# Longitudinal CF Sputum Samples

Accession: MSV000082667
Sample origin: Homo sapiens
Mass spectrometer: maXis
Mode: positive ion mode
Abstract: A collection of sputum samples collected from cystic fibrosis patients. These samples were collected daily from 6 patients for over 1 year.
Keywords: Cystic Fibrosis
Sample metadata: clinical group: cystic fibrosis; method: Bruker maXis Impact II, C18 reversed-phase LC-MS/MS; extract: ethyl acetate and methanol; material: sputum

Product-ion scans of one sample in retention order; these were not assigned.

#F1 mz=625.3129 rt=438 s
<peaks>
123.0394 | 11
137.0568 | 7
209.0794 | 10
393.9760 | 9
476.0059 | 7
477.9915 | 14
540.0099 | 15
558.0186 | 15
622.0291 | 100
623.0293 | 26
</peaks>

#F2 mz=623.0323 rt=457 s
<peaks>
123.0385 | 30
363.2879 | 16
393.9747 | 17
413.9837 | 18
415.9699 | 20
455.9872 | 20
477.9874 | 21
540.0078 | 100
558.0125 | 26
623.0359 | 82
</peaks>

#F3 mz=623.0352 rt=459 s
<peaks>
295.1480 | 27
309.1283 | 26
323.1451 | 24
337.1613 | 23
393.9687 | 32
413.9806 | 30
415.9707 | 30
540.0045 | 100
558.0198 | 28
623.0331 | 89
</peaks>

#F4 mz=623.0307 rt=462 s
<peaks>
97.0621 | 25
123.0392 | 31
137.0549 | 39
267.1251 | 23
393.9619 | 26
413.9831 | 35
477.9908 | 57
540.0071 | 87
558.0143 | 31
623.0342 | 100
</peaks>

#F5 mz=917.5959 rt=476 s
<peaks>
104.1032 | 26
266.2869 | 31
339.2914 | 100
438.2982 | 52
480.3075 | 27
482.2610 | 37
482.3583 | 75
483.3668 | 37
677.9756 | 25
789.9860 | 48
</peaks>

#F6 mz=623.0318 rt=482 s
<peaks>
123.0420 | 26
221.1200 | 25
223.0907 | 26
413.9838 | 27
455.9863 | 35
477.9950 | 36
540.0007 | 100
541.0084 | 31
558.0205 | 62
623.0355 | 95
</peaks>

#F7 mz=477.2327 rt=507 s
<peaks>
85.0961 | 5
95.0815 | 10
98.9797 | 6
154.9381 | 6
310.3102 | 21
341.3056 | 100
477.2321 | 7
</peaks>

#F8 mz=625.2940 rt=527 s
<peaks>
121.0584 | 8
123.0390 | 13
135.0767 | 8
179.0644 | 6
193.0837 | 7
477.9923 | 12
540.0093 | 17
558.0135 | 7
622.0307 | 100
623.0314 | 25
</peaks>

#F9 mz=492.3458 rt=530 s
<peaks>
98.9806 | 6
155.0092 | 7
293.1733 | 5
320.3326 | 100
321.3359 | 23
322.3404 | 6
338.3432 | 24
418.3095 | 8
419.3101 | 5
474.3412 | 6
</peaks>

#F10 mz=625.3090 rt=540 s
<peaks>
137.0534 | 11
179.0673 | 8
193.0818 | 8
311.1432 | 9
323.1434 | 9
331.9582 | 9
475.9943 | 9
540.0099 | 21
622.0283 | 100
623.0340 | 18
</peaks>

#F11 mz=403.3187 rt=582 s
<peaks>
109.0936 | 5
111.0776 | 7
123.0420 | 6
123.0768 | 5
137.0557 | 6
177.1286 | 5
317.2128 | 6
401.2976 | 5
403.3187 | 100
</peaks>

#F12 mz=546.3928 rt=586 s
<peaks>
109.0959 | 10
123.0372 | 10
123.0771 | 12
163.1067 | 13
267.1203 | 10
374.3783 | 100
375.3783 | 23
392.3869 | 29
472.3564 | 11
546.3954 | 19
</peaks>

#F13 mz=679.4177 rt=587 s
<peaks>
123.0388 | 5
155.1041 | 6
179.0694 | 5
184.0716 | 10
267.1249 | 6
277.1399 | 5
293.1407 | 5
377.1532 | 7
677.4042 | 7
679.4169 | 100
</peaks>

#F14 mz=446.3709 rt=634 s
<peaks>
111.0762 | 9
123.0384 | 8
179.1080 | 9
181.0809 | 9
446.3713 | 100
</peaks>

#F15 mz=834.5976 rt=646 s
<peaks>
184.0723 | 63
236.2372 | 89
237.2396 | 23
252.2700 | 14
264.2695 | 100
265.2726 | 20
282.2805 | 18
474.4699 | 14
492.4789 | 56
493.4831 | 17
</peaks>

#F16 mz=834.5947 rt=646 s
<peaks>
184.0727 | 54
224.2369 | 12
236.2375 | 100
237.2409 | 13
254.2465 | 20
264.2696 | 97
265.2728 | 13
282.2793 | 14
492.4794 | 35
493.4861 | 11
</peaks>

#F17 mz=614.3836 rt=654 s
<peaks>
123.0379 | 14
126.0520 | 12
137.0545 | 10
138.0527 | 63
144.0631 | 14
168.0636 | 18
252.2692 | 10
264.2683 | 100
265.2727 | 18
282.2794 | 18
</peaks>

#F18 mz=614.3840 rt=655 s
<peaks>
126.0521 | 9
138.0523 | 75
139.0557 | 9
168.0639 | 18
186.0738 | 10
204.0869 | 9
252.2693 | 11
264.2696 | 100
265.2732 | 19
282.2783 | 18
</peaks>

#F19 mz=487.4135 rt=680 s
<peaks>
121.1009 | 6
123.0383 | 11
181.0846 | 8
197.0698 | 5
209.0693 | 8
223.0940 | 7
237.1087 | 6
256.1234 | 5
485.3975 | 6
487.4116 | 100
</peaks>

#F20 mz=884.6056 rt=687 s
<peaks>
123.0365 | 2
137.0545 | 1
181.0804 | 2
184.0715 | 11
185.0720 | 1
197.0738 | 1
255.1209 | 1
267.1183 | 1
283.0222 | 2
884.6065 | 100
</peaks>

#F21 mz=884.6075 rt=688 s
<peaks>
123.0369 | 1
181.0838 | 2
184.0728 | 11
195.0983 | 2
197.0778 | 2
209.0766 | 2
267.1235 | 1
283.0120 | 1
627.5413 | 1
884.6072 | 100
</peaks>

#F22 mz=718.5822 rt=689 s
<peaks>
184.0720 | 100
256.2629 | 6
264.2692 | 10
282.2813 | 14
300.2888 | 20
318.2995 | 8
361.2741 | 7
538.5195 | 36
539.5225 | 13
556.5287 | 8
</peaks>

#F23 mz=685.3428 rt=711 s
<peaks>
123.0387 | 58
137.0548 | 23
181.0823 | 17
184.0719 | 100
195.0994 | 14
209.0832 | 13
211.0948 | 14
237.1105 | 14
251.1268 | 16
329.1557 | 14
</peaks>

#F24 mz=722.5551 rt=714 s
<peaks>
123.0374 | 5
184.0719 | 56
185.0752 | 5
266.2831 | 3
279.2663 | 4
361.2732 | 16
362.2767 | 5
364.2606 | 3
585.5236 | 4
722.5546 | 100
</peaks>

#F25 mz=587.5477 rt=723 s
<peaks>
123.0402 | 16
137.0556 | 10
195.0998 | 8
197.0759 | 10
237.1081 | 8
255.1209 | 9
311.1476 | 10
329.1559 | 10
585.4869 | 22
587.5531 | 100
</peaks>

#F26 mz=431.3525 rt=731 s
<peaks>
123.0375 | 12
149.0925 | 17
163.1101 | 27
165.0893 | 100
167.0693 | 21
177.0894 | 29
181.0831 | 12
191.1035 | 22
205.1184 | 23
431.3462 | 19
</peaks>

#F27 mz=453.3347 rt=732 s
<peaks>
123.0394 | 23
137.0555 | 11
187.0350 | 100
188.0393 | 8
193.0819 | 9
207.0984 | 6
209.0796 | 11
223.0936 | 10
237.1076 | 6
325.1588 | 7
</peaks>

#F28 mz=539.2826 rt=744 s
<peaks>
123.0389 | 25
181.0820 | 16
193.0822 | 13
237.1104 | 18
250.2530 | 16
262.2537 | 100
263.2567 | 21
267.1194 | 14
279.1203 | 18
295.1524 | 16
</peaks>

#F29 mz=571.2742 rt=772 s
<peaks>
123.0384 | 100
137.0546 | 56
181.0821 | 57
193.0830 | 38
195.0985 | 42
209.0766 | 55
251.1232 | 48
255.1185 | 43
267.1228 | 51
329.1544 | 43
</peaks>

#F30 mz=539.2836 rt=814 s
<peaks>
123.0386 | 15
137.0563 | 6
181.0821 | 8
193.0820 | 5
237.1070 | 5
281.2987 | 12
282.2804 | 100
283.2837 | 18
295.1518 | 5
299.3066 | 14
</peaks>

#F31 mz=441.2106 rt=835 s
<peaks>
121.0596 | 23
123.0379 | 100
137.0540 | 28
181.0818 | 38
183.0598 | 17
193.0803 | 21
195.0990 | 16
209.0755 | 19
237.1094 | 20
251.1247 | 20
</peaks>
